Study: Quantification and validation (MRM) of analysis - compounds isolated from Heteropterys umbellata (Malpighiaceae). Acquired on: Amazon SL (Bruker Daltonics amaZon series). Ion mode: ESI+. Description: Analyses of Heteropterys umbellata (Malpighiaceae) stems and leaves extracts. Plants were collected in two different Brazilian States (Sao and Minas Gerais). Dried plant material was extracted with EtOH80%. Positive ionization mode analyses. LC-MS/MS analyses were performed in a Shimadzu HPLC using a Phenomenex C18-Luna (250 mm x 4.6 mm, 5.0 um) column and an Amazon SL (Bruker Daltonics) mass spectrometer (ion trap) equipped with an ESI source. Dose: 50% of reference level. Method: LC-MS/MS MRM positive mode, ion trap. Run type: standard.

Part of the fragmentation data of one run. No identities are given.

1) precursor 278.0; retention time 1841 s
BEGIN PEAKS
* 276.0=15
* 276.2=28
* 278.1=100
* 278.2=10
END PEAKS

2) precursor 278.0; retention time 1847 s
BEGIN PEAKS
* 276.1=20
* 276.3=4
* 278.0=100
* 278.2=25
END PEAKS

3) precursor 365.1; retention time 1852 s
BEGIN PEAKS
* 362.8=18
* 363.1=100
* 363.3=94
* 365.2=86
END PEAKS

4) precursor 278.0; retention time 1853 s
BEGIN PEAKS
* 276.1=40
* 276.4=4
* 278.1=100
END PEAKS

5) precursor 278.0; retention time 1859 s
BEGIN PEAKS
* 276.1=51
* 276.4=6
* 278.1=100
END PEAKS

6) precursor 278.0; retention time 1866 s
BEGIN PEAKS
* 276.0=100
* 278.1=74
END PEAKS

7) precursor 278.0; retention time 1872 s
BEGIN PEAKS
* 275.9=3
* 276.2=5
* 278.2=100
END PEAKS

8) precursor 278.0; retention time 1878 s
BEGIN PEAKS
* 276.0=6
* 276.4=18
* 278.2=100
END PEAKS

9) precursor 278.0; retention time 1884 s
BEGIN PEAKS
* 276.0=8
* 276.4=24
* 278.2=100
END PEAKS

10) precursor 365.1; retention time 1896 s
BEGIN PEAKS
* 363.2=51
* 365.2=100
END PEAKS

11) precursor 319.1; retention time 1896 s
BEGIN PEAKS
* 317.2=48
* 318.8=88
* 319.0=100
* 319.3=50
END PEAKS

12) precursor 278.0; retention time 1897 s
BEGIN PEAKS
* 276.0=34
* 278.0=100
* 278.2=28
END PEAKS

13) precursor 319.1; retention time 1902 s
BEGIN PEAKS
* 318.8=42
* 319.1=100
* 319.2=14
END PEAKS

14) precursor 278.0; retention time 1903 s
BEGIN PEAKS
* 277.1=100
* 277.2=15
* 278.0=31
* 278.2=10
END PEAKS

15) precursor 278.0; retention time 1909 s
BEGIN PEAKS
* 276.3=12
* 278.0=100
* 278.2=18
END PEAKS

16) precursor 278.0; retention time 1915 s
BEGIN PEAKS
* 276.1=14
* 276.3=15
* 278.0=100
* 278.2=50
END PEAKS

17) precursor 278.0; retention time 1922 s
BEGIN PEAKS
* 276.1=42
* 277.6=10
* 277.9=100
* 278.2=64
END PEAKS

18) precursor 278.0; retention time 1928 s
BEGIN PEAKS
* 276.2=84
* 277.9=100
* 278.3=24
END PEAKS

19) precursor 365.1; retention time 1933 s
BEGIN PEAKS
* 364.3=1
* 364.8=12
* 365.2=100
* 365.4=25
END PEAKS

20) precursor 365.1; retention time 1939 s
BEGIN PEAKS
* 363.2=15
* 365.1=100
* 365.3=44
END PEAKS

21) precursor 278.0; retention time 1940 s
BEGIN PEAKS
* 275.9=12
* 276.2=34
* 277.7=7
* 278.1=100
END PEAKS

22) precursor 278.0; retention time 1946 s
BEGIN PEAKS
* 275.9=39
* 276.4=19
* 277.7=23
* 278.1=100
* 278.2=22
END PEAKS

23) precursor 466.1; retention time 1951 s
BEGIN PEAKS
* 464.4=35
* 466.2=100
END PEAKS

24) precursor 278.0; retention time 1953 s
BEGIN PEAKS
* 276.1=17
* 276.5=25
* 278.2=100
END PEAKS

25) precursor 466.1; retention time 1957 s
BEGIN PEAKS
* 464.4=100
* 466.2=39
END PEAKS

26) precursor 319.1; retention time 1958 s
BEGIN PEAKS
* 317.2=4
* 319.1=100
END PEAKS

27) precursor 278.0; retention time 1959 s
BEGIN PEAKS
* 276.1=20
* 276.5=13
* 277.7=12
* 278.2=100
END PEAKS

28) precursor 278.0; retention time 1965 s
BEGIN PEAKS
* 276.1=73
* 277.7=24
* 277.9=34
* 278.2=100
END PEAKS

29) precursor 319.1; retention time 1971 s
BEGIN PEAKS
* 317.0=88
* 319.1=100
END PEAKS

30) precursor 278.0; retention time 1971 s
BEGIN PEAKS
* 276.1=100
* 277.6=11
* 278.1=44
END PEAKS

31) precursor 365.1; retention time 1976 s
BEGIN PEAKS
* 363.2=26
* 365.2=100
* 365.3=38
END PEAKS

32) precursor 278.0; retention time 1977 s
BEGIN PEAKS
* 276.2=43
* 277.6=6
* 278.1=100
* 278.3=13
END PEAKS

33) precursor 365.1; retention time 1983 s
BEGIN PEAKS
* 363.2=51
* 365.2=100
END PEAKS

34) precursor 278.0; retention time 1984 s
BEGIN PEAKS
* 276.2=30
* 278.0=100
* 278.3=39
END PEAKS

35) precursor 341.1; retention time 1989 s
BEGIN PEAKS
* 111.3=35
* 183.2=28
* 208.9=62
* 210.9=18
* 233.1=17
* 253.0=18
* 253.8=22
* 265.9=18
* 267.0=22
* 299.1=16
* 304.9=17
* 322.1=26
* 323.3=42
* 341.1=100
END PEAKS

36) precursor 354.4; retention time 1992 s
BEGIN PEAKS
* 145.0=3
* 147.1=4
* 223.1=3
* 265.0=3
* 295.2=9
* 297.1=3
* 313.3=15
* 331.2=100
* 331.7=14
* 332.2=3
* 332.5=2
* 335.2=12
* 354.2=10
* 354.5=4
END PEAKS

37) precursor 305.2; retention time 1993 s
BEGIN PEAKS
* 99.4=3
* 127.2=2
* 164.9=7
* 168.9=4
* 174.2=4
* 192.9=100
* 193.4=12
* 249.2=3
* 252.1=3
* 262.8=3
* 269.0=4
* 287.1=20
* 287.5=3
* 305.1=79
END PEAKS

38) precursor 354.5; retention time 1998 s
BEGIN PEAKS
* 147.0=2
* 195.1=3
* 295.2=7
* 313.2=15
* 313.6=2
* 331.3=100
* 331.7=9
* 332.4=3
* 333.0=3
* 334.3=3
* 335.2=7
* 354.3=20
END PEAKS

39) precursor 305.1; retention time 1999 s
BEGIN PEAKS
* 99.4=4
* 167.1=3
* 178.9=6
* 185.1=4
* 192.9=92
* 193.4=8
* 210.9=3
* 215.1=4
* 246.8=5
* 249.2=2
* 269.0=2
* 281.7=3
* 287.0=14
* 305.1=100
END PEAKS

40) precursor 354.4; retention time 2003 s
BEGIN PEAKS
* 123.2=3
* 128.8=2
* 181.1=2
* 209.0=3
* 239.0=3
* 265.2=3
* 295.1=6
* 307.1=3
* 313.2=17
* 331.3=100
* 331.7=13
* 332.5=3
* 335.2=11
* 354.3=18
END PEAKS

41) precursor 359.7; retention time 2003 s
BEGIN PEAKS
* 196.9=7
* 251.0=10
* 253.2=9
* 255.1=7
* 285.1=16
* 311.3=15
* 329.3=25
* 331.3=53
* 331.7=10
* 332.3=13
* 341.2=14
* 342.1=6
* 358.1=26
* 359.7=100
END PEAKS

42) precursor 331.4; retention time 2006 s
BEGIN PEAKS
* 251.1=8
* 313.3=1
* 331.3=100
* 331.7=12
END PEAKS

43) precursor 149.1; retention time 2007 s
BEGIN PEAKS
* 57.9=1
* 131.1=4
* 149.1=100
END PEAKS

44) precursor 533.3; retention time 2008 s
BEGIN PEAKS
* 180.9=30
* 250.9=56
* 316.9=41
* 323.3=56
* 325.2=90
* 329.1=31
* 331.2=35
* 341.9=40
* 397.8=30
* 403.1=63
* 427.8=45
* 441.3=100
* 493.7=46
* 498.4=66
END PEAKS

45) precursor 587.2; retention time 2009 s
BEGIN PEAKS
* 194.9=97
* 199.2=59
* 265.8=40
* 266.8=41
* 284.9=84
* 294.1=22
* 301.0=64
* 309.0=26
* 366.1=21
* 378.1=44
* 381.0=100
* 456.1=42
* 507.0=32
* 515.8=47
END PEAKS
